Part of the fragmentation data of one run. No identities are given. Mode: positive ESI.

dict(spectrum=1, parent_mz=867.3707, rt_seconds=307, peak_list={136.0614: 2, 190.9987: 2, 328.2363: 2, 349.8076: 3, 437.1912: 6, 453.1643: 100, 454.1680: 43, 455.1664: 13, 506.8003: 2, 732.7418: 2})

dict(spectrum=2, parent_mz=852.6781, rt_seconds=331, peak_list={160.1269: 10, 168.0542: 13, 175.9409: 15, 176.0490: 12, 184.0638: 40, 206.0808: 11, 303.1489: 12, 313.0587: 12, 313.7802: 10, 348.9754: 17, 362.0829: 10, 436.1714: 13, 437.1880: 100, 437.2466: 17, 438.1891: 26, 439.1961: 15, 440.1912: 11, 451.0852: 12, 638.1742: 10, 649.6754: 11, 652.2976: 11, 684.9670: 11, 693.1072: 20, 725.2335: 11, 738.1440: 13, 761.2104: 10, 809.0008: 11, 809.9911: 10})

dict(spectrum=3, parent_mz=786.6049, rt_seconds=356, peak_list={67.9861: 16, 107.0698: 15, 121.1047: 14, 124.9861: 14, 134.9938: 13, 149.1199: 13, 166.1625: 14, 184.0618: 100, 185.0652: 14, 198.0970: 13, 219.1660: 27, 220.1681: 33, 225.2483: 13, 236.9829: 17, 260.8124: 12, 265.2359: 17, 276.0344: 12, 307.2571: 15, 339.2897: 21, 357.0126: 14, 364.2609: 13, 432.8972: 14, 490.8611: 12, 566.9458: 14, 603.5261: 27, 604.5206: 12, 605.5534: 15, 646.6077: 12})

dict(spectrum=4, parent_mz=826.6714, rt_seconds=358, peak_list={134.9874: 13, 154.9739: 11, 184.0379: 11, 184.0612: 100, 187.0002: 12, 218.0066: 11, 233.1274: 15, 252.9207: 11, 264.2560: 12, 268.8714: 16, 292.9048: 11, 299.1710: 12, 301.1272: 11, 315.9801: 12, 371.1609: 10, 378.9298: 12, 411.0882: 10, 461.2109: 11, 495.7624: 11, 504.3553: 10, 526.8332: 12, 576.1326: 10, 639.3947: 10, 696.8749: 11, 715.5065: 11, 823.4865: 14, 824.4935: 13, 826.6772: 15})

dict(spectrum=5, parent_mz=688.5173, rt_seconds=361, peak_list={86.0785: 16, 89.0397: 40, 90.0432: 12, 107.9500: 13, 133.0708: 100, 134.0753: 16, 175.0201: 15, 177.1023: 21, 178.1031: 15, 179.1151: 16, 185.0639: 16, 191.0616: 14, 223.1317: 12, 233.0130: 12, 255.2240: 20, 297.1419: 14, 298.0541: 12, 309.1838: 12, 309.2368: 16, 327.2030: 13, 353.2099: 12, 371.2139: 14, 408.8697: 14, 413.2589: 14, 459.2666: 14, 503.3072: 18, 504.3218: 27, 688.5161: 14})

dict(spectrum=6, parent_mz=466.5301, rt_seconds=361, peak_list={97.0829: 10, 133.0539: 13, 134.9888: 22, 151.9910: 10, 167.0271: 8, 184.0619: 9, 186.9891: 12, 190.0846: 7, 191.0067: 8, 236.1265: 11, 242.2763: 14, 243.2825: 9, 260.0903: 9, 266.1495: 9, 297.0596: 12, 301.1303: 14, 325.1529: 7, 365.0806: 8, 384.2688: 7, 385.3061: 9, 387.9211: 9, 389.0926: 13, 396.0959: 10, 407.1992: 8, 413.7804: 9, 426.2140: 12, 434.2794: 8, 466.5303: 100})

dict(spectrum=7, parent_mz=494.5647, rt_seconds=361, peak_list={153.0418: 7, 180.0410: 9, 184.0565: 10, 207.1005: 16, 218.1031: 7, 224.8753: 6, 242.2881: 12, 266.0879: 9, 266.1300: 10, 268.1120: 9, 270.3034: 10, 292.9384: 10, 301.1303: 10, 343.9313: 8, 377.2593: 8, 380.9829: 7, 413.3074: 7, 415.3508: 12, 427.4584: 10, 447.2798: 8, 458.2691: 12, 492.4387: 8, 494.5623: 100})

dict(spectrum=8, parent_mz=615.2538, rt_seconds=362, peak_list={134.9888: 6, 140.1263: 18, 176.0539: 6, 184.8719: 6, 203.1201: 6, 227.0149: 8, 239.0806: 7, 277.9664: 6, 279.0280: 8, 297.3578: 6, 301.1283: 13, 301.2372: 6, 319.1531: 8, 322.2058: 7, 333.6750: 6, 335.1364: 7, 335.1874: 6, 335.2529: 5, 335.2929: 8, 337.0986: 100, 337.2725: 7, 338.1050: 19, 338.1419: 8, 339.1114: 8, 339.1479: 7, 340.2361: 7, 419.1720: 7, 551.2789: 8})

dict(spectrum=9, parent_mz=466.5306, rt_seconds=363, peak_list={134.9872: 9, 158.0078: 10, 170.0961: 6, 176.0565: 9, 192.9293: 6, 200.0295: 10, 204.0534: 9, 207.1303: 9, 212.1201: 7, 227.1288: 8, 231.0555: 9, 234.1397: 8, 242.2634: 6, 243.2763: 8, 272.1406: 7, 297.2481: 6, 300.1204: 8, 301.0682: 8, 301.1356: 8, 321.1896: 6, 345.2229: 7, 351.2549: 9, 399.9907: 10, 403.2096: 8, 406.2651: 7, 461.1590: 9, 464.3877: 8, 466.5304: 100})

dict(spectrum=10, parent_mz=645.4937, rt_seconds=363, peak_list={80.9280: 16, 89.0409: 34, 103.9856: 12, 133.0717: 100, 135.0681: 15, 149.9975: 15, 175.0853: 13, 177.0992: 45, 178.1175: 12, 203.1173: 13, 221.1382: 15, 243.9869: 14, 252.9077: 15, 265.1580: 18, 283.1643: 13, 308.8689: 13, 311.1826: 13, 331.9922: 12, 345.3005: 11, 347.2500: 14, 365.1286: 11, 366.1360: 15, 367.2082: 12, 415.2542: 21, 448.8494: 12, 459.2716: 39, 460.2854: 23, 473.2026: 12})

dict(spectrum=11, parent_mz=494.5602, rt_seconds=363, peak_list={109.0476: 8, 112.0978: 7, 140.0627: 7, 147.0922: 8, 153.0418: 7, 177.0313: 7, 190.8309: 8, 209.2029: 4, 226.9430: 5, 229.1075: 9, 238.1440: 6, 242.2727: 6, 255.1414: 5, 266.0295: 5, 270.3021: 7, 291.2193: 6, 301.1270: 9, 319.1549: 9, 322.1553: 7, 334.9472: 5, 363.1725: 5, 382.1674: 5, 413.0973: 6, 436.4404: 8, 465.2234: 6, 471.0429: 7, 489.8526: 6, 494.5602: 100})

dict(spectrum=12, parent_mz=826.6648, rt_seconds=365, peak_list={74.0217: 8, 86.0804: 10, 87.0998: 9, 133.9314: 9, 134.9942: 11, 140.0557: 12, 163.1344: 9, 184.0620: 100, 255.0051: 10, 275.0806: 9, 285.0946: 12, 296.7823: 10, 343.2241: 10, 350.9012: 9, 363.2560: 12, 369.2022: 8, 450.7426: 11, 552.8626: 8, 564.4350: 11, 575.6264: 9, 650.0950: 9, 731.1546: 9, 765.1358: 8, 822.4877: 9, 823.4803: 14, 823.6379: 15, 824.5067: 10, 826.6749: 23})

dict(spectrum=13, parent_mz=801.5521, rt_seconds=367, peak_list={52.9812: 7, 124.9839: 6, 131.0732: 9, 136.0312: 7, 145.9205: 7, 176.0542: 6, 176.9786: 7, 184.0622: 57, 194.9923: 7, 210.0724: 7, 219.0586: 6, 219.1641: 100, 220.1683: 10, 221.1823: 7, 265.2490: 7, 328.9173: 7, 341.2200: 7, 352.2882: 9, 360.1070: 6, 405.9572: 8, 417.7655: 7, 452.5046: 6, 459.9054: 6, 517.9957: 7, 594.3876: 6, 650.8611: 7, 690.3723: 7, 726.8666: 6})

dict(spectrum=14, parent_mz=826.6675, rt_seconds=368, peak_list={86.0786: 9, 109.0851: 7, 184.0615: 100, 185.0679: 7, 203.1317: 8, 270.9714: 6, 281.9783: 8, 359.0138: 6, 383.1361: 7, 421.8549: 11, 428.2773: 9, 439.0655: 10, 448.9258: 7, 449.2122: 7, 507.2612: 10, 525.2236: 8, 537.7624: 7, 623.3906: 10, 636.5828: 7, 651.1401: 7, 698.4026: 7, 763.5609: 11, 767.5522: 7, 808.5711: 7, 823.4918: 10, 823.6353: 7, 824.5345: 12, 826.6584: 9})

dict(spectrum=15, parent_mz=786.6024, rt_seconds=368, peak_list={124.9794: 7, 134.9897: 7, 148.9719: 7, 152.0402: 8, 155.0159: 7, 172.0048: 7, 173.0860: 6, 184.0611: 100, 185.0695: 6, 219.1643: 49, 220.1628: 11, 220.1791: 8, 231.0467: 7, 233.0121: 7, 258.0971: 8, 265.1519: 7, 316.0200: 8, 339.2828: 10, 352.2882: 7, 370.8889: 7, 399.8918: 10, 424.9760: 7, 444.8578: 7, 461.2748: 7, 543.0861: 9, 599.4776: 8, 603.5331: 12, 605.5463: 12})

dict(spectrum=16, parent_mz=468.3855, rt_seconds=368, peak_list={80.9299: 8, 85.0780: 7, 89.0405: 8, 102.9745: 7, 132.0538: 6, 133.0698: 16, 134.0858: 7, 140.0592: 9, 165.0778: 8, 178.1045: 8, 183.0171: 9, 195.1078: 12, 234.1424: 8, 242.2730: 8, 243.9376: 7, 246.1439: 7, 246.8556: 7, 256.9519: 8, 270.3043: 9, 283.1653: 22, 298.3086: 7, 345.1274: 7, 346.1327: 9, 412.4113: 8, 452.7331: 8, 464.8512: 8, 466.4641: 10, 466.5317: 100})

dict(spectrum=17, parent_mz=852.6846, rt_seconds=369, peak_list={98.9689: 13, 125.9973: 5, 147.0008: 5, 169.0194: 4, 174.9480: 4, 184.0611: 100, 184.0900: 8, 185.0642: 13, 226.9374: 4, 228.0378: 4, 287.0248: 4, 300.2620: 4, 306.7662: 5, 314.9926: 4, 445.2605: 5, 466.5414: 4, 472.3475: 4, 496.8430: 4, 573.4494: 4, 575.0071: 4, 587.5834: 4, 592.4652: 4, 614.0502: 4, 741.0197: 4, 763.7240: 4, 793.5827: 4, 813.2017: 4, 852.6832: 15})

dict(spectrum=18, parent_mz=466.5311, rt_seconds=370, peak_list={89.0348: 5, 121.0807: 5, 123.0289: 4, 134.0075: 4, 151.1052: 5, 177.1294: 4, 181.0269: 5, 197.0771: 7, 205.0374: 4, 216.1261: 5, 225.0038: 5, 242.2745: 6, 251.1375: 5, 255.1640: 5, 256.8499: 5, 269.1345: 15, 270.1459: 5, 283.1632: 6, 293.0954: 5, 294.1684: 5, 302.1112: 5, 335.0787: 6, 365.1456: 5, 373.1013: 5, 381.2626: 6, 400.0270: 5, 401.0694: 5, 466.5344: 100})

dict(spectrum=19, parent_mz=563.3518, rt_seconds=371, peak_list={95.0969: 5, 99.0234: 5, 147.9810: 4, 150.0146: 4, 164.0549: 5, 177.0340: 5, 179.9157: 5, 181.0383: 10, 182.0419: 4, 209.0966: 6, 261.1436: 4, 271.3149: 4, 293.1645: 100, 293.2058: 5, 294.1687: 29, 295.1728: 7, 297.2345: 6, 335.2494: 6, 337.1010: 6, 338.0945: 4, 343.1688: 6, 355.3541: 4, 381.0801: 5, 463.2063: 5, 500.2914: 5, 561.3080: 5, 561.3898: 13, 561.4493: 4})

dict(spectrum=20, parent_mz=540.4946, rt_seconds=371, peak_list={99.1073: 7, 123.0244: 7, 134.9919: 9, 146.9984: 6, 155.0579: 6, 215.1246: 8, 225.0275: 6, 267.1104: 8, 270.3058: 100, 271.3084: 20, 274.0824: 5, 274.1581: 9, 276.8904: 9, 283.2547: 17, 285.2859: 6, 285.8705: 7, 325.2391: 7, 331.2249: 7, 348.1769: 6, 352.1312: 7, 408.2390: 6, 415.0513: 5, 481.2367: 8, 499.3892: 7, 537.5729: 7, 538.2783: 5, 538.3614: 7, 538.7028: 7})

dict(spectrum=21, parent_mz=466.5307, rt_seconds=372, peak_list={121.8474: 6, 133.0702: 5, 134.9872: 6, 144.0650: 6, 155.0974: 6, 169.1846: 6, 176.9996: 6, 181.0374: 5, 186.9184: 6, 223.1347: 5, 227.9835: 7, 242.2634: 5, 250.8380: 6, 268.9720: 6, 269.1384: 6, 270.1536: 6, 270.3102: 10, 283.0807: 4, 317.0878: 6, 322.0952: 4, 325.1314: 5, 363.2975: 5, 368.1981: 5, 400.2014: 5, 406.2010: 6, 406.2851: 6, 437.2756: 5, 466.5295: 100})

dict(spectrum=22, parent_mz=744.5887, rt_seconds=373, peak_list={86.0786: 10, 111.0624: 8, 115.0109: 7, 131.0548: 8, 133.0706: 15, 134.0027: 8, 134.0764: 11, 156.8479: 7, 176.0460: 7, 177.0974: 7, 184.0611: 100, 186.0768: 7, 197.0657: 7, 219.1260: 9, 221.1300: 9, 280.0551: 9, 304.2951: 9, 306.2645: 9, 310.2925: 8, 337.0973: 7, 339.2834: 11, 350.2534: 8, 361.2694: 7, 425.7217: 7, 577.5307: 7, 606.6531: 8, 621.4853: 8, 744.5935: 13})

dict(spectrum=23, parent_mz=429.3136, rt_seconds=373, peak_list={125.0615: 14, 162.0544: 10, 164.1898: 11, 168.0255: 12, 177.0997: 13, 195.0892: 8, 196.8565: 12, 197.0769: 6, 199.0690: 6, 208.0658: 9, 214.8826: 9, 221.1258: 9, 240.0838: 8, 295.0552: 6, 297.3372: 10, 299.1603: 7, 302.1108: 12, 311.2916: 55, 312.2897: 34, 324.3110: 10, 356.8320: 10, 371.1909: 9, 394.7677: 11, 406.3412: 12, 414.0554: 8, 422.7368: 10, 427.3064: 9, 429.3143: 100})

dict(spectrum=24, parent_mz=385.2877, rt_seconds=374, peak_list={101.0007: 11, 109.0482: 17, 111.0437: 6, 118.0674: 9, 125.0439: 10, 162.0799: 11, 169.0194: 7, 181.0393: 9, 181.1045: 9, 194.0883: 8, 199.0496: 11, 211.0417: 9, 211.1342: 9, 216.1729: 10, 242.0255: 5, 245.2215: 13, 266.0947: 5, 280.2983: 6, 324.3117: 11, 325.3254: 8, 345.1717: 7, 368.3778: 5, 369.1757: 7, 383.2451: 7, 385.2874: 100})

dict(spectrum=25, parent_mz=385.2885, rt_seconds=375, peak_list={109.0490: 26, 110.0509: 4, 145.9615: 8, 153.0446: 10, 161.1222: 6, 165.0754: 7, 181.0424: 8, 193.2475: 8, 196.8513: 5, 297.2694: 7, 300.8413: 5, 324.3184: 15, 325.3220: 5, 329.2097: 7, 368.3859: 7, 385.2882: 100})

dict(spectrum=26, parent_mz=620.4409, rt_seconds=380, peak_list={60.9104: 38, 124.0720: 38, 134.9943: 32, 139.0553: 35, 162.9872: 26, 192.0193: 23, 197.0380: 34, 213.9106: 23, 218.0681: 26, 225.1231: 24, 261.9985: 27, 264.2688: 26, 270.3143: 47, 270.9943: 24, 275.0642: 26, 287.3144: 25, 310.9901: 28, 327.2213: 29, 337.0942: 25, 338.1214: 29, 346.0253: 24, 376.2372: 27, 380.2155: 29, 385.1738: 29, 497.3214: 31, 558.0051: 24, 617.5029: 27, 620.4356: 100})

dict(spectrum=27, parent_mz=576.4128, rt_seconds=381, peak_list={90.0451: 18, 134.0099: 13, 138.8443: 15, 142.1150: 16, 153.0444: 17, 162.0394: 13, 186.8995: 13, 193.0344: 17, 193.0704: 14, 214.1054: 15, 269.0929: 29, 270.1342: 13, 309.1976: 16, 376.2410: 13, 386.2631: 14, 393.2134: 15, 415.1203: 17, 433.6793: 16, 444.3253: 14, 462.2187: 17, 469.4871: 17, 514.0803: 13, 520.2919: 16, 522.6616: 18, 529.2676: 14, 573.3182: 13, 574.3301: 17, 576.4128: 100})

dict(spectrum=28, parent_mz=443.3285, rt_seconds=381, peak_list={98.9886: 9, 103.9939: 15, 106.0477: 15, 134.9550: 9, 159.0092: 10, 161.0463: 15, 163.0837: 13, 165.0802: 15, 174.9742: 11, 178.0778: 12, 209.1065: 15, 215.9741: 11, 226.0457: 8, 250.1806: 11, 256.2129: 12, 258.2248: 10, 258.9377: 14, 289.2146: 9, 301.1340: 9, 301.2134: 15, 337.0684: 10, 346.2323: 10, 355.1183: 8, 407.3079: 5, 438.4948: 12, 443.3277: 100})

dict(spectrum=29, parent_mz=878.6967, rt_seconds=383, peak_list={86.0806: 8, 146.9671: 12, 158.0255: 7, 177.1479: 7, 184.0620: 100, 185.0627: 8, 193.1036: 7, 212.0827: 8, 259.1938: 7, 281.1210: 7, 371.2604: 8, 388.2271: 11, 466.5242: 11, 478.9069: 9, 496.7720: 9, 602.6309: 9, 603.5474: 7, 614.6611: 7, 625.5068: 8, 668.9793: 7, 698.5761: 7, 718.9723: 7, 782.8391: 7, 822.6034: 7, 874.6537: 11, 875.6394: 9, 876.6729: 7, 878.6978: 25})

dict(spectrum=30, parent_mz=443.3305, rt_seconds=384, peak_list={99.9505: 2, 119.0286: 5, 130.0033: 2, 138.0608: 4, 162.0521: 4, 167.8970: 2, 172.0231: 5, 177.0395: 2, 191.1004: 3, 194.1050: 4, 243.1186: 4, 243.2767: 3, 246.0598: 4, 252.1846: 4, 261.1266: 6, 267.1888: 4, 276.1205: 4, 290.0573: 4, 300.2449: 5, 330.0252: 3, 356.1120: 4, 384.2071: 5, 405.3607: 3, 420.2316: 5, 436.6945: 3, 440.4998: 4, 441.3054: 3, 443.3314: 100})

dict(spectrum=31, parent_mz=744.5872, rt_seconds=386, peak_list={80.9442: 8, 111.1014: 7, 116.9725: 7, 135.1353: 7, 157.0748: 7, 162.0369: 7, 184.0163: 6, 184.0616: 100, 185.0738: 8, 210.0696: 6, 293.9060: 6, 345.2272: 6, 361.2360: 6, 370.7130: 8, 380.2932: 7, 387.2094: 7, 388.2430: 12, 410.2221: 9, 441.3011: 7, 466.5244: 14, 467.5422: 14, 469.3378: 8, 480.3538: 6, 505.3640: 7, 605.5464: 22, 606.5424: 10, 739.2891: 6, 744.5798: 10})

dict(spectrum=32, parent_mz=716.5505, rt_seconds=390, peak_list={89.0420: 30, 120.9714: 11, 127.1314: 16, 133.0718: 100, 155.0012: 12, 177.1029: 29, 178.1019: 11, 184.0642: 39, 199.0779: 13, 203.8892: 13, 207.0866: 12, 239.0350: 11, 244.1551: 12, 253.1359: 13, 327.1893: 11, 337.1053: 13, 339.2146: 12, 339.2878: 32, 357.0656: 11, 359.1988: 11, 364.3486: 12, 379.2707: 12, 414.2748: 11, 415.2539: 18, 459.2805: 21, 503.2992: 58, 505.3025: 12, 716.5435: 22})

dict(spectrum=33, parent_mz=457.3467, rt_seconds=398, peak_list={89.0405: 4, 109.0852: 6, 144.0820: 3, 151.0417: 4, 174.1207: 4, 181.1072: 4, 192.8800: 4, 231.1133: 4, 244.8482: 4, 261.1242: 3, 264.1656: 4, 270.2848: 3, 271.7543: 3, 275.7737: 5, 289.1236: 3, 305.3438: 3, 324.2472: 3, 341.3230: 5, 369.2599: 5, 380.6927: 3, 395.3018: 4, 396.2826: 3, 407.2321: 3, 441.3471: 3, 454.5208: 8, 455.3086: 4, 455.4868: 3, 457.3469: 100})

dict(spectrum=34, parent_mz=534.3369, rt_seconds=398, peak_list={106.0478: 17, 119.0765: 17, 121.0807: 15, 123.0621: 16, 159.0519: 15, 164.9169: 15, 177.1004: 13, 207.0465: 17, 237.1576: 17, 249.1128: 14, 263.1312: 14, 267.1076: 18, 279.1481: 14, 286.8498: 17, 326.3303: 14, 340.3468: 13, 351.1922: 13, 352.4152: 16, 398.3567: 13, 418.1234: 13, 422.2122: 45, 423.2148: 13, 438.9324: 23, 467.4179: 13, 496.3248: 17, 520.5690: 14, 531.5114: 14, 534.3350: 100})

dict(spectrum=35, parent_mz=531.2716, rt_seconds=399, peak_list={103.0331: 34, 119.0686: 100, 120.0677: 31, 133.0485: 35, 134.0484: 34, 134.9898: 27, 162.0514: 35, 177.1163: 28, 178.8934: 32, 181.1099: 30, 196.8568: 32, 203.0846: 28, 219.0911: 35, 223.1113: 30, 251.1250: 29, 253.1643: 27, 254.0666: 39, 263.1165: 64, 266.0916: 27, 277.2680: 29, 300.1519: 28, 325.2395: 29, 331.1783: 33, 333.1379: 33, 422.2122: 78, 447.2722: 35, 471.3371: 28, 495.4218: 39})

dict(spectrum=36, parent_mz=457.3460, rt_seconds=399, peak_list={96.9011: 3, 97.0851: 4, 111.1004: 4, 128.9357: 3, 165.1010: 4, 180.0548: 4, 181.0348: 4, 190.1125: 5, 205.0662: 4, 261.1212: 4, 265.1813: 3, 288.6913: 4, 290.8606: 4, 311.2465: 3, 316.1194: 3, 323.7322: 4, 339.3246: 5, 340.4094: 4, 340.7433: 4, 352.1693: 4, 424.4522: 3, 445.2904: 4, 445.9912: 3, 449.0780: 3, 452.7252: 4, 454.3254: 3, 455.4957: 4, 457.3463: 100})

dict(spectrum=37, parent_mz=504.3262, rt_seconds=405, peak_list={105.0509: 10, 109.0498: 10, 138.0841: 10, 151.0598: 15, 162.9848: 10, 165.0701: 10, 165.1161: 13, 169.0392: 26, 190.1102: 26, 191.1171: 17, 197.0698: 12, 208.1235: 28, 216.0875: 20, 218.1102: 18, 236.1219: 30, 239.0779: 14, 254.1284: 37, 330.3394: 10, 332.1794: 46, 335.2534: 10, 392.1986: 21, 393.1989: 21, 444.3016: 70, 445.3063: 21, 448.2710: 14, 501.3822: 11, 502.3150: 10, 504.3276: 100})

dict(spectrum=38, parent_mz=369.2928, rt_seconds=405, peak_list={80.9299: 18, 93.0525: 15, 96.0612: 14, 97.0850: 18, 105.0532: 13, 107.0678: 11, 109.0830: 12, 113.0811: 11, 120.9298: 15, 127.0954: 11, 136.1031: 14, 137.1162: 15, 145.0847: 13, 147.1045: 12, 161.1212: 17, 180.1826: 10, 216.1758: 14, 219.0852: 17, 231.1314: 13, 256.1208: 10, 313.1746: 9, 314.3542: 9, 324.3203: 13, 325.3506: 13, 326.0143: 10, 331.1493: 10, 360.9790: 16, 369.2946: 100})

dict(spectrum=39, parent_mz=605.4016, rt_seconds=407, peak_list={106.0375: 14, 161.0464: 14, 180.0279: 13, 185.0669: 12, 189.0433: 12, 190.0465: 14, 207.0570: 23, 225.0655: 50, 259.0594: 13, 275.1336: 14, 281.1266: 13, 325.2061: 21, 331.1457: 16, 336.2078: 12, 345.1865: 12, 353.1993: 16, 369.9899: 12, 435.2735: 14, 490.3130: 16, 493.2761: 21, 494.2737: 14, 521.4628: 14, 522.3939: 18, 543.3774: 16, 545.3798: 19, 547.3136: 22, 603.3981: 30, 605.4019: 100})

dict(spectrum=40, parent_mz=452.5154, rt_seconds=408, peak_list={80.9300: 12, 128.9447: 19, 147.1143: 12, 149.0036: 10, 163.9050: 10, 180.9789: 12, 184.8805: 9, 188.1358: 13, 200.2268: 13, 214.2453: 18, 235.1597: 12, 239.1304: 10, 242.2671: 19, 256.3062: 13, 257.0477: 12, 259.2292: 13, 265.1457: 10, 296.1565: 16, 305.2815: 10, 309.2855: 9, 313.9282: 10, 339.1634: 12, 364.1590: 9, 386.2402: 11, 436.4914: 10, 438.2249: 10, 445.4916: 11, 452.5144: 100})

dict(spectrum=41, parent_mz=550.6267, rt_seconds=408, peak_list={125.0774: 7, 129.0350: 9, 176.0543: 14, 184.8832: 9, 223.0521: 22, 225.0339: 9, 235.1231: 8, 249.1443: 7, 251.0464: 7, 258.1506: 7, 263.1167: 7, 264.1173: 7, 266.9910: 7, 276.1580: 15, 278.1477: 9, 284.9963: 10, 298.8516: 9, 299.0531: 11, 312.2714: 9, 355.0622: 15, 377.1895: 14, 419.1893: 9, 449.2970: 8, 494.9974: 7, 534.5500: 7, 547.2967: 7, 548.6183: 7, 550.6235: 100})

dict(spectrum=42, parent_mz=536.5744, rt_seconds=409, peak_list={88.0546: 6, 89.0575: 7, 123.0975: 5, 142.8843: 5, 149.0086: 5, 149.0571: 5, 177.0792: 6, 184.8747: 5, 190.0468: 6, 202.1077: 6, 210.0642: 6, 218.1478: 7, 281.2915: 6, 282.2626: 6, 282.2913: 6, 284.2874: 14, 294.1519: 5, 310.3004: 8, 326.3526: 6, 336.0771: 5, 355.7299: 6, 385.1707: 5, 389.1723: 6, 412.3514: 6, 488.0299: 6, 510.6616: 5, 520.5800: 10, 536.5746: 100})

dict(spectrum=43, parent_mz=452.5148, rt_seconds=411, peak_list={121.0786: 8, 134.0053: 8, 149.0060: 9, 156.1295: 8, 168.0311: 6, 180.0921: 10, 182.0611: 6, 182.8882: 11, 184.8778: 6, 188.0240: 7, 188.0949: 7, 217.1856: 6, 221.1470: 5, 221.9075: 7, 227.1713: 6, 228.2753: 11, 229.2615: 6, 242.2834: 7, 254.2759: 8, 259.2325: 6, 289.1339: 8, 324.3548: 6, 325.1608: 8, 385.7442: 10, 422.4435: 5, 439.2034: 8, 449.3770: 6, 452.5168: 100})

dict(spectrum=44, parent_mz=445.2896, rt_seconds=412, peak_list={112.0285: 5, 116.0561: 6, 131.0709: 6, 134.9851: 5, 150.0123: 5, 162.9873: 4, 165.0757: 5, 165.1059: 6, 175.0623: 7, 181.0376: 4, 194.2407: 6, 195.1728: 5, 208.8755: 6, 209.1055: 4, 209.1716: 4, 251.1722: 5, 277.0926: 11, 317.3007: 5, 331.7573: 6, 333.1595: 17, 334.1709: 9, 346.2054: 6, 347.2172: 5, 389.2244: 14, 398.4382: 5, 443.2787: 6, 443.3204: 6, 445.2857: 100})

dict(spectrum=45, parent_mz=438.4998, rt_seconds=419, peak_list={123.1041: 9, 124.0678: 10, 175.0271: 8, 183.1007: 7, 190.1153: 9, 201.0689: 12, 210.1361: 10, 212.1178: 10, 225.0518: 10, 226.8598: 8, 239.1427: 8, 253.0475: 8, 255.0024: 12, 258.9477: 13, 268.2625: 9, 270.3079: 11, 285.2899: 9, 285.8039: 14, 306.2827: 10, 309.1632: 13, 330.1411: 8, 349.0425: 8, 399.2407: 10, 418.3839: 8, 419.3604: 10, 422.3987: 8, 436.2962: 9, 438.4950: 100})

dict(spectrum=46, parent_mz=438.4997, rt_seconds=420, peak_list={63.9855: 12, 81.0462: 12, 85.0193: 10, 98.0789: 14, 147.0009: 23, 151.0637: 12, 151.9667: 9, 151.9960: 11, 162.0446: 8, 164.0322: 10, 176.0542: 8, 177.0977: 9, 179.0556: 12, 184.8858: 12, 197.0186: 8, 198.2120: 9, 201.1194: 10, 214.2540: 10, 225.1710: 10, 227.2430: 11, 237.1453: 14, 242.2736: 8, 243.2767: 9, 271.1614: 13, 283.3153: 10, 371.2184: 11, 401.2089: 11, 438.4996: 100})

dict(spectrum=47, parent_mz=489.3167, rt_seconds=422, peak_list={80.9244: 19, 124.0702: 17, 129.0980: 14, 131.0776: 16, 145.1026: 18, 154.1235: 14, 165.0419: 16, 174.0916: 15, 175.0925: 18, 189.1129: 17, 189.1567: 15, 251.0496: 15, 252.1338: 16, 263.1807: 19, 266.0783: 19, 269.1385: 16, 270.3139: 21, 320.2570: 16, 327.2512: 26, 351.2240: 15, 362.1770: 16, 363.1625: 26, 377.1897: 52, 417.2087: 15, 418.2223: 15, 451.3548: 15, 457.3124: 16, 489.3143: 100})

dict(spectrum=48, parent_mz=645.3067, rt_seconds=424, peak_list={133.0716: 10, 142.9292: 6, 165.0173: 6, 182.0716: 6, 216.9088: 5, 232.0480: 6, 242.8505: 5, 246.1158: 5, 251.1753: 5, 260.1046: 8, 262.1112: 5, 275.1180: 8, 284.3032: 5, 287.1528: 10, 302.1610: 5, 305.1596: 8, 353.1804: 17, 390.2115: 6, 396.2688: 11, 469.3107: 6, 469.7285: 6, 519.2588: 5, 527.9424: 5, 568.4267: 10, 586.3724: 6, 637.5160: 5, 643.2859: 20, 645.3047: 100})

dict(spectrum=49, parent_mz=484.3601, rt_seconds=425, peak_list={91.0422: 11, 92.0162: 11, 103.9898: 12, 105.0523: 14, 113.9050: 12, 121.0506: 16, 127.0993: 18, 133.0482: 13, 151.0614: 51, 151.0856: 19, 161.0473: 24, 179.0589: 76, 181.0723: 11, 189.0520: 17, 189.0720: 11, 191.0536: 13, 197.0716: 54, 207.0534: 47, 209.0766: 12, 213.0073: 14, 215.2414: 11, 225.0668: 100, 225.1112: 15, 226.0704: 53, 464.5139: 24, 481.2964: 16, 482.2766: 15, 482.5383: 13})

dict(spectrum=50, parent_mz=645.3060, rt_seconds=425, peak_list={81.0515: 17, 135.1029: 13, 148.9234: 14, 168.0272: 13, 188.1465: 12, 223.0904: 12, 225.0635: 12, 237.2187: 14, 242.8458: 13, 243.0999: 15, 256.2289: 12, 273.1586: 13, 343.8101: 17, 408.2273: 15, 439.1237: 13, 447.3056: 13, 456.3312: 15, 475.2855: 15, 508.3901: 13, 519.3766: 25, 575.3372: 13, 602.2258: 13, 613.2867: 14, 624.4681: 13, 642.0262: 13, 643.2916: 98, 643.3718: 18, 645.3075: 100})

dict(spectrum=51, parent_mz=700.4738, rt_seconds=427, peak_list={94.0567: 10, 99.0619: 11, 125.0773: 11, 135.0313: 10, 184.0611: 28, 186.9866: 10, 187.0437: 12, 205.0346: 11, 226.9583: 10, 233.0151: 10, 246.1875: 10, 247.1448: 10, 258.2345: 13, 281.1743: 10, 302.1260: 14, 321.1444: 11, 322.1491: 14, 335.1114: 11, 339.2811: 22, 367.2988: 10, 377.2149: 12, 494.5485: 10, 550.3325: 10, 551.3542: 10, 588.3506: 16, 589.3508: 16, 632.4156: 11, 700.4780: 100})

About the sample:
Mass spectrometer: maXis
Run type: blank
Method: C18 reversed-phase, positive ESI, maXis qTOF
Dataset: Cross Sectional CF Sputum Samples
Tags: cystic fibrosis, sputum
